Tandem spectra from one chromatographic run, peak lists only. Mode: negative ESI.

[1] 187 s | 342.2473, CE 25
-----
Peak: 99.925 / 64
Peak: 135.013 / 48
Peak: 223.841 / 100
Peak: 298.246 / 61
-----

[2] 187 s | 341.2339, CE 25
-----
Peak: 75.007 / 33
Peak: 100.932 / 50
Peak: 115.919 / 87
Peak: 116.919 / 26
Peak: 116.927 / 34
Peak: 158.975 / 48
Peak: 222.841 / 95
Peak: 224.176 / 22
Peak: 297.243 / 100
-----

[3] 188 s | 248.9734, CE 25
-----
Peak: 112.984 / 1
Peak: 248.973 / 100
-----

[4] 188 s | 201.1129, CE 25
-----
Peak: 75.007 / 13
Peak: 99.925 / 41
Peak: 139.075 / 9
Peak: 139.112 / 31
Peak: 143.047 / 6
Peak: 143.107 / 11
Peak: 183.102 / 12
Peak: 201.113 / 100
-----

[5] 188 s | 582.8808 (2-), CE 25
-----
Peak: 97.480 / 97
Peak: 174.955 / 55
Peak: 242.944 / 100
Peak: 261.310 / 52
Peak: 717.154 / 54
Peak: 1123.237 / 59
-----

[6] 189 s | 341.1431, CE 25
-----
Peak: 86.069 / 8
Peak: 99.924 / 9
Peak: 100.932 / 15
Peak: 115.919 / 34
Peak: 116.927 / 40
Peak: 138.001 / 7
Peak: 158.975 / 23
Peak: 222.841 / 43
Peak: 222.896 / 7
Peak: 297.243 / 38
Peak: 341.142 / 100
-----

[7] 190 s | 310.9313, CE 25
-----
Peak: 115.977 / 8
Peak: 146.960 / 12
Peak: 174.955 / 100
-----

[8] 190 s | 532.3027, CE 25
-----
Peak: 92.064 / 14
Peak: 118.972 / 14
Peak: 174.021 / 13
Peak: 260.751 / 14
Peak: 358.838 / 17
Peak: 416.687 / 17
Peak: 464.314 / 100
-----

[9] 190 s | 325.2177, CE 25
-----
Peak: 82.059 / 19
Peak: 183.196 / 19
Peak: 258.932 / 19
Peak: 325.218 / 100
-----

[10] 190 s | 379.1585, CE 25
-----
Peak: 84.997 / 5
Peak: 99.924 / 6
Peak: 112.999 / 5
Peak: 115.919 / 5
Peak: 116.927 / 19
Peak: 174.956 / 100
Peak: 210.999 / 5
Peak: 242.944 / 14
Peak: 379.158 / 46
-----

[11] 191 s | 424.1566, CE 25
-----
Peak: 77.425 / 29
Peak: 97.478 / 100
Peak: 256.164 / 32
-----

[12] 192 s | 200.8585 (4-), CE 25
-----
Peak: 75.007 / 5
Peak: 84.953 / 4
Peak: 91.029 / 3
Peak: 97.475 / 4
Peak: 97.481 / 7
Peak: 99.924 / 10
Peak: 115.919 / 5
Peak: 139.112 / 10
Peak: 157.086 / 5
Peak: 183.102 / 5
Peak: 200.859 / 100
Peak: 366.958 / 4
-----

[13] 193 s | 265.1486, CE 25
-----
Peak: 101.896 / 11
Peak: 222.800 / 10
Peak: 225.918 / 11
Peak: 265.147 / 100
-----

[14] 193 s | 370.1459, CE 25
-----
Peak: 75.801 / 52
Peak: 81.708 / 58
Peak: 90.181 / 48
Peak: 97.476 / 66
Peak: 116.927 / 92
Peak: 128.511 / 58
Peak: 130.199 / 48
Peak: 344.166 / 100
-----

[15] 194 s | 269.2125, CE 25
-----
Peak: 137.098 / 6
Peak: 225.223 / 8
Peak: 269.213 / 100
-----

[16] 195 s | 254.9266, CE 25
-----
Peak: 93.975 / 15
Peak: 156.867 / 15
Peak: 186.940 / 100
-----

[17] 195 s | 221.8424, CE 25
-----
Peak: 75.079 / 8
Peak: 156.195 / 9
Peak: 221.842 / 100
-----

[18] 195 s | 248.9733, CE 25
-----
Peak: 112.984 / 1
Peak: 248.973 / 100
-----

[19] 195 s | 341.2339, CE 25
-----
Peak: 75.007 / 19
Peak: 75.888 / 16
Peak: 88.072 / 17
Peak: 99.924 / 43
Peak: 100.932 / 24
Peak: 115.919 / 49
Peak: 116.927 / 64
Peak: 126.854 / 16
Peak: 158.974 / 33
Peak: 222.841 / 61
Peak: 297.244 / 100
Peak: 341.232 / 29
-----

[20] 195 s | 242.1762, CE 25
-----
Peak: 86.013 / 13
Peak: 136.843 / 12
Peak: 146.960 / 25
Peak: 174.955 / 100
Peak: 242.176 / 98
-----

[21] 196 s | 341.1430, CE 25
-----
Peak: 75.007 / 17
Peak: 96.874 / 9
Peak: 99.924 / 16
Peak: 100.932 / 9
Peak: 115.919 / 39
Peak: 116.927 / 31
Peak: 158.975 / 19
Peak: 208.870 / 8
Peak: 222.840 / 38
Peak: 297.243 / 56
Peak: 341.142 / 100
-----

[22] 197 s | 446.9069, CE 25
-----
Peak: 97.479 / 54
Peak: 156.708 / 12
Peak: 174.955 / 100
Peak: 242.944 / 26
Peak: 389.880 / 15
-----

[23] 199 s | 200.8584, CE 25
-----
Peak: 75.007 / 6
Peak: 99.924 / 16
Peak: 139.112 / 20
Peak: 157.086 / 9
Peak: 183.101 / 8
Peak: 200.859 / 100
-----

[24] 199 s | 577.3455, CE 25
-----
Peak: 79.215 / 63
Peak: 94.472 / 55
Peak: 97.477 / 85
Peak: 137.784 / 50
Peak: 158.657 / 54
Peak: 179.019 / 48
Peak: 249.614 / 59
Peak: 277.122 / 100
Peak: 358.571 / 64
Peak: 469.117 / 58
-----

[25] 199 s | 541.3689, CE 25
-----
Peak: 277.123 / 100
Peak: 281.248 / 70
Peak: 360.703 / 35
Peak: 368.182 / 32
-----

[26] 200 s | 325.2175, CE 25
-----
Peak: 77.105 / 15
Peak: 106.903 / 17
Peak: 293.973 / 19
Peak: 325.218 / 100
-----

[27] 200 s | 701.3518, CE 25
-----
Peak: 100.932 / 41
Peak: 115.919 / 66
Peak: 158.975 / 100
Peak: 202.130 / 14
Peak: 258.143 / 19
Peak: 268.846 / 15
Peak: 386.798 / 14
Peak: 636.234 / 15
-----

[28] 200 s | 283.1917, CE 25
-----
Peak: 97.477 / 39
Peak: 117.969 / 31
Peak: 137.789 / 33
Peak: 266.553 / 27
Peak: 283.191 / 100
-----

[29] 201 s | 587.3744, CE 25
-----
Peak: 82.913 / 60
Peak: 140.089 / 71
Peak: 157.071 / 69
Peak: 262.785 / 67
Peak: 277.123 / 100
Peak: 298.997 / 72
Peak: 344.082 / 63
Peak: 505.807 / 89
Peak: 581.429 / 69
-----

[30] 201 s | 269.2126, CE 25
-----
Peak: 175.227 / 9
Peak: 176.976 / 10
Peak: 179.175 / 12
Peak: 194.923 / 10
Peak: 208.025 / 10
Peak: 269.212 / 100
-----

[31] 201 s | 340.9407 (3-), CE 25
-----
Peak: 75.007 / 24
Peak: 94.048 / 18
Peak: 97.479 / 66
Peak: 115.919 / 38
Peak: 130.805 / 16
Peak: 158.975 / 63
Peak: 222.841 / 100
Peak: 281.472 / 22
Peak: 297.244 / 94
Peak: 350.490 / 18
Peak: 365.453 / 18
Peak: 388.860 / 20
Peak: 545.531 / 21
Peak: 733.259 / 23
-----

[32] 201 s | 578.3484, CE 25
-----
Peak: 82.019 / 74
Peak: 87.755 / 81
Peak: 97.479 / 100
Peak: 117.783 / 83
Peak: 141.398 / 81
Peak: 146.406 / 70
Peak: 185.301 / 67
Peak: 532.535 / 77
-----

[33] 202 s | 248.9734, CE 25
-----
Peak: 112.984 / 1
Peak: 248.973 / 100
-----

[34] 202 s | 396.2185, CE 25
-----
Peak: 89.040 / 6
Peak: 146.923 / 9
Peak: 191.946 / 8
Peak: 337.785 / 7
Peak: 396.219 / 100
-----

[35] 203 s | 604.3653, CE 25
-----
Peak: 85.326 / 75
Peak: 87.326 / 77
Peak: 96.447 / 86
Peak: 97.477 / 100
Peak: 138.810 / 73
-----

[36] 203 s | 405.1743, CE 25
-----
Peak: 99.924 / 48
Peak: 116.927 / 33
Peak: 120.089 / 22
Peak: 235.053 / 25
Peak: 270.317 / 29
Peak: 405.174 / 100
-----

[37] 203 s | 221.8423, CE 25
-----
Peak: 93.125 / 8
Peak: 97.105 / 11
Peak: 162.838 / 15
Peak: 221.843 / 100
-----

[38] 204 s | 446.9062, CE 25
-----
Peak: 108.071 / 10
Peak: 156.967 / 10
Peak: 174.955 / 100
Peak: 183.138 / 11
Peak: 199.114 / 10
Peak: 242.943 / 31
Peak: 246.182 / 10
Peak: 319.128 / 10
Peak: 439.840 / 12
-----

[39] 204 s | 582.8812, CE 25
-----
Peak: 97.475 / 33
Peak: 97.481 / 29
Peak: 156.428 / 25
Peak: 159.714 / 24
Peak: 174.956 / 100
Peak: 242.943 / 70
Peak: 458.068 / 29
-----

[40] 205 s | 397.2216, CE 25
-----
Peak: 80.899 / 8
Peak: 90.932 / 12
Peak: 118.847 / 8
Peak: 144.860 / 9
Peak: 146.922 / 31
Peak: 188.225 / 9
Peak: 192.928 / 36
Peak: 273.947 / 10
Peak: 318.334 / 11
Peak: 335.108 / 10
Peak: 335.695 / 10
Peak: 397.221 / 100
-----

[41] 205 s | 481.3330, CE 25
-----
Peak: 107.864 / 23
Peak: 182.209 / 20
Peak: 299.744 / 24
Peak: 409.309 / 100
Peak: 469.512 / 24
Peak: 481.330 / 29
-----

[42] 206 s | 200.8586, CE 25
-----
Peak: 75.007 / 7
Peak: 97.027 / 6
Peak: 99.924 / 15
Peak: 112.938 / 4
Peak: 115.920 / 4
Peak: 139.112 / 17
Peak: 156.894 / 6
Peak: 183.102 / 7
Peak: 191.942 / 5
Peak: 200.859 / 100
-----

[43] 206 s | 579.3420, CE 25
-----
Peak: 97.479 / 100
Peak: 110.730 / 49
Peak: 126.285 / 56
Peak: 237.449 / 57
Peak: 260.412 / 55
-----

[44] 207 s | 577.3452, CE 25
-----
Peak: 97.477 / 100
Peak: 122.510 / 41
Peak: 150.706 / 46
Peak: 324.566 / 46
Peak: 329.087 / 41
Peak: 440.015 / 45
-----

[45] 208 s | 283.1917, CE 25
-----
Peak: 240.088 / 35
Peak: 283.193 / 100
-----

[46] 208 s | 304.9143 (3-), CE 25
-----
Peak: 87.659 / 15
Peak: 97.478 / 19
Peak: 174.955 / 100
Peak: 386.395 / 12
Peak: 581.396 / 42
Peak: 630.016 / 15
-----

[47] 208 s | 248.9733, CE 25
-----
Peak: 112.984 / 1
Peak: 248.973 / 100
-----

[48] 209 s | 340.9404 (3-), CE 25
-----
Peak: 75.007 / 20
Peak: 97.479 / 33
Peak: 100.932 / 27
Peak: 111.439 / 19
Peak: 115.919 / 26
Peak: 144.440 / 18
Peak: 148.462 / 18
Peak: 158.975 / 57
Peak: 194.627 / 19
Peak: 222.840 / 100
Peak: 297.242 / 69
Peak: 446.040 / 17
Peak: 603.474 / 22
Peak: 1015.237 / 19
-----

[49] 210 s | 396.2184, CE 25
-----
Peak: 83.992 / 2
Peak: 93.974 / 2
Peak: 141.156 / 2
Peak: 192.929 / 3
Peak: 396.218 / 100
-----

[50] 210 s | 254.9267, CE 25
-----
Peak: 132.925 / 11
Peak: 186.940 / 100
-----

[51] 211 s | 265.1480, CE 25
-----
Peak: 96.123 / 14
Peak: 96.958 / 14
Peak: 165.976 / 13
Peak: 219.846 / 22
Peak: 248.983 / 13
Peak: 265.148 / 100
-----

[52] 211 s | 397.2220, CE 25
-----
Peak: 97.477 / 11
Peak: 110.381 / 10
Peak: 146.922 / 21
Peak: 183.694 / 9
Peak: 192.928 / 34
Peak: 266.590 / 9
Peak: 397.222 / 100
-----

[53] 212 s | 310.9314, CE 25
-----
Peak: 116.132 / 7
Peak: 174.955 / 100
Peak: 236.152 / 7
Peak: 263.302 / 6
-----

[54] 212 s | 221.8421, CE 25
-----
Peak: 84.110 / 9
Peak: 158.042 / 9
Peak: 162.838 / 12
Peak: 221.842 / 100
-----

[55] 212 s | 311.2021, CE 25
-----
Peak: 146.960 / 10
Peak: 149.097 / 10
Peak: 174.955 / 100
Peak: 229.089 / 7
Peak: 311.199 / 50
-----

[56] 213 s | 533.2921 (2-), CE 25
-----
Peak: 97.476 / 16
Peak: 97.482 / 12
Peak: 128.053 / 9
Peak: 159.729 / 9
Peak: 163.043 / 9
Peak: 192.929 / 10
Peak: 465.305 / 100
Peak: 533.295 / 15
-----

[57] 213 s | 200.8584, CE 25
-----
Peak: 75.007 / 10
Peak: 99.007 / 4
Peak: 99.924 / 15
Peak: 139.112 / 19
Peak: 143.107 / 5
Peak: 157.086 / 9
Peak: 183.103 / 11
Peak: 200.859 / 100
-----

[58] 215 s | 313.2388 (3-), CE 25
-----
Peak: 75.007 / 81
Peak: 97.476 / 33
Peak: 133.056 / 22
Peak: 134.205 / 22
Peak: 244.897 / 29
Peak: 248.974 / 29
Peak: 255.232 / 29
Peak: 313.238 / 100
Peak: 347.257 / 29
Peak: 351.798 / 28
Peak: 449.587 / 27
-----

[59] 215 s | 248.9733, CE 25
-----
Peak: 112.984 / 1
Peak: 248.973 / 100
-----

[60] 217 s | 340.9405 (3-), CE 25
-----
Peak: 75.007 / 26
Peak: 97.478 / 46
Peak: 100.932 / 45
Peak: 115.919 / 40
Peak: 158.975 / 40
Peak: 209.780 / 24
Peak: 222.841 / 100
Peak: 270.428 / 27
Peak: 297.244 / 72
Peak: 496.649 / 24
Peak: 524.639 / 24
Peak: 555.157 / 26
Peak: 586.763 / 24
Peak: 829.272 / 26
-----

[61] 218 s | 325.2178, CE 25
-----
Peak: 97.479 / 44
Peak: 107.375 / 21
Peak: 142.571 / 23
Peak: 178.843 / 22
Peak: 191.707 / 22
Peak: 193.279 / 22
Peak: 255.045 / 22
Peak: 325.217 / 100
-----

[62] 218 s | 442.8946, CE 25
-----
Peak: 90.021 / 29
Peak: 102.955 / 100
Peak: 105.014 / 31
Peak: 249.915 / 32
-----

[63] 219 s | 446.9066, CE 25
-----
Peak: 97.480 / 18
Peak: 152.506 / 10
Peak: 174.955 / 100
Peak: 184.367 / 11
Peak: 184.836 / 10
Peak: 242.943 / 24
-----

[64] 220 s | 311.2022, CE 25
-----
Peak: 90.912 / 7
Peak: 146.961 / 7
Peak: 174.955 / 100
Peak: 232.247 / 6
Peak: 249.995 / 6
Peak: 311.199 / 55
-----

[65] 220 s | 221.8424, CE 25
-----
Peak: 97.094 / 8
Peak: 154.061 / 10
Peak: 162.838 / 12
Peak: 191.235 / 8
Peak: 221.842 / 100
-----

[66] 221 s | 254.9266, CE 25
-----
Peak: 186.940 / 100
Peak: 189.848 / 14
Peak: 225.987 / 13
-----

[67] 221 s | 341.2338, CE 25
-----
Peak: 75.006 / 18
Peak: 100.932 / 22
Peak: 115.919 / 44
Peak: 158.974 / 58
Peak: 177.845 / 17
Peak: 190.908 / 21
Peak: 222.841 / 46
Peak: 297.243 / 100
Peak: 341.234 / 25
-----

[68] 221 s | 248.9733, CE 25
-----
Peak: 112.984 / 1
Peak: 248.973 / 100
-----

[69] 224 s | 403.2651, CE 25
-----
Peak: 77.005 / 21
Peak: 97.482 / 24
Peak: 154.460 / 20
Peak: 177.673 / 23
Peak: 386.853 / 25
Peak: 403.264 / 100
-----

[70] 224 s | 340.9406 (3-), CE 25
-----
Peak: 97.476 / 22
Peak: 99.705 / 18
Peak: 100.932 / 23
Peak: 105.426 / 19
Peak: 115.920 / 23
Peak: 120.226 / 18
Peak: 155.859 / 21
Peak: 158.975 / 62
Peak: 222.840 / 100
Peak: 225.925 / 19
Peak: 297.244 / 66
-----

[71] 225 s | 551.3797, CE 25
-----
Peak: 79.283 / 44
Peak: 81.165 / 51
Peak: 97.478 / 100
Peak: 109.260 / 44
Peak: 387.283 / 54
-----

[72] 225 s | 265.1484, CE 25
-----
Peak: 125.977 / 11
Peak: 154.049 / 13
Peak: 219.845 / 23
Peak: 220.819 / 15
Peak: 265.147 / 100
-----

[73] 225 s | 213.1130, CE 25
-----
Peak: 118.923 / 54
Peak: 169.087 / 36
Peak: 169.122 / 41
Peak: 180.858 / 35
Peak: 213.112 / 100
-----

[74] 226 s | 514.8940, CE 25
-----
Peak: 96.093 / 12
Peak: 174.955 / 100
Peak: 240.144 / 12
Peak: 242.943 / 69
Peak: 375.193 / 15
Peak: 481.287 / 13
-----

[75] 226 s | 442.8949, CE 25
-----
Peak: 82.950 / 43
Peak: 102.955 / 100
Peak: 125.167 / 43
Peak: 139.089 / 44
Peak: 142.031 / 48
Peak: 190.202 / 51
Peak: 224.047 / 56
-----

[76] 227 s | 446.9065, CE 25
-----
Peak: 75.808 / 14
Peak: 97.476 / 28
Peak: 174.955 / 100
Peak: 242.944 / 49
Peak: 297.200 / 18
-----

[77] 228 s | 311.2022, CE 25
-----
Peak: 111.023 / 6
Peak: 149.096 / 11
Peak: 174.955 / 100
-----

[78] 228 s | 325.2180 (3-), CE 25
-----
Peak: 85.568 / 14
Peak: 97.480 / 20
Peak: 117.908 / 15
Peak: 124.335 / 16
Peak: 145.166 / 15
Peak: 181.545 / 14
Peak: 194.794 / 14
Peak: 203.571 / 14
Peak: 217.945 / 16
Peak: 253.576 / 17
Peak: 325.217 / 100
Peak: 389.493 / 16
Peak: 915.401 / 21
Peak: 921.249 / 18
-----

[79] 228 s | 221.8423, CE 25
-----
Peak: 100.923 / 11
Peak: 162.839 / 13
Peak: 171.988 / 8
Peak: 221.842 / 100
-----

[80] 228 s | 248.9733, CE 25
-----
Peak: 112.984 / 1
Peak: 248.973 / 100
-----

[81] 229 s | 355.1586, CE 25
-----
Peak: 90.997 / 2
Peak: 99.924 / 10
Peak: 100.932 / 3
Peak: 106.124 / 2
Peak: 115.919 / 6
Peak: 116.927 / 38
Peak: 197.199 / 2
Peak: 281.269 / 2
Peak: 311.169 / 4
Peak: 343.158 / 2
Peak: 355.158 / 100
-----

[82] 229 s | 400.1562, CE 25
-----
Peak: 78.041 / 19
Peak: 99.924 / 77
Peak: 100.932 / 37
Peak: 115.919 / 62
Peak: 116.927 / 28
Peak: 144.923 / 23
Peak: 288.127 / 18
Peak: 355.158 / 100
-----

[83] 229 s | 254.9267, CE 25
-----
Peak: 78.957 / 13
Peak: 79.009 / 9
Peak: 186.940 / 100
-----

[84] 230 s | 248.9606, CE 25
-----
Peak: 112.984 / 100
-----

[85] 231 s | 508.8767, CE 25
-----
Peak: 86.870 / 16
Peak: 174.956 / 35
Peak: 304.914 / 100
Peak: 372.235 / 19
Peak: 409.095 / 18
Peak: 436.303 / 20
Peak: 446.440 / 21
-----

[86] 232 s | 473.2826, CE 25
-----
Peak: 86.387 / 5
Peak: 87.435 / 5
Peak: 97.479 / 7
Peak: 113.797 / 5
Peak: 473.282 / 100
-----

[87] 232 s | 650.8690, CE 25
-----
Peak: 174.955 / 82
Peak: 242.942 / 100
Peak: 255.112 / 37
Peak: 256.117 / 26
Peak: 310.929 / 36
Peak: 514.464 / 24
-----

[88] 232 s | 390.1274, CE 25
-----
Peak: 88.185 / 20
Peak: 97.478 / 49
Peak: 118.943 / 21
Peak: 216.942 / 25
Peak: 355.160 / 100
-----

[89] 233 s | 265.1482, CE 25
-----
Peak: 96.958 / 9
Peak: 97.871 / 8
Peak: 259.131 / 7
Peak: 265.148 / 100
-----

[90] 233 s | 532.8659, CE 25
-----
Peak: 83.346 / 40
Peak: 97.480 / 45
Peak: 101.568 / 36
Peak: 118.541 / 39
Peak: 143.176 / 43
Peak: 146.923 / 54
Peak: 192.928 / 100
-----

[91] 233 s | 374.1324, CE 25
-----
Peak: 88.084 / 2
Peak: 99.924 / 9
Peak: 102.955 / 2
Peak: 115.919 / 2
Peak: 116.927 / 2
Peak: 118.898 / 16
Peak: 134.893 / 3
Peak: 135.901 / 7
Peak: 310.930 / 2
Peak: 338.156 / 31
Peak: 342.104 / 2
Peak: 374.132 / 100
-----

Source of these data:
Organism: Homo sapiens
Mass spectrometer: Thermo Q Exactive Orbitrap
Study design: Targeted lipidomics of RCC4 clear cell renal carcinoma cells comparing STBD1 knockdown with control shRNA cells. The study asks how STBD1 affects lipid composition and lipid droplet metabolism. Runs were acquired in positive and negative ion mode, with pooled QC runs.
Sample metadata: strain: RCC4; material: renal cancer cells; method: negative ion mode; medium: DMEM with 10% fetal bovine serum; genotype: STBD1 knockdown (shSTBD1); extract: methanol-chloroform lipid extraction
Title: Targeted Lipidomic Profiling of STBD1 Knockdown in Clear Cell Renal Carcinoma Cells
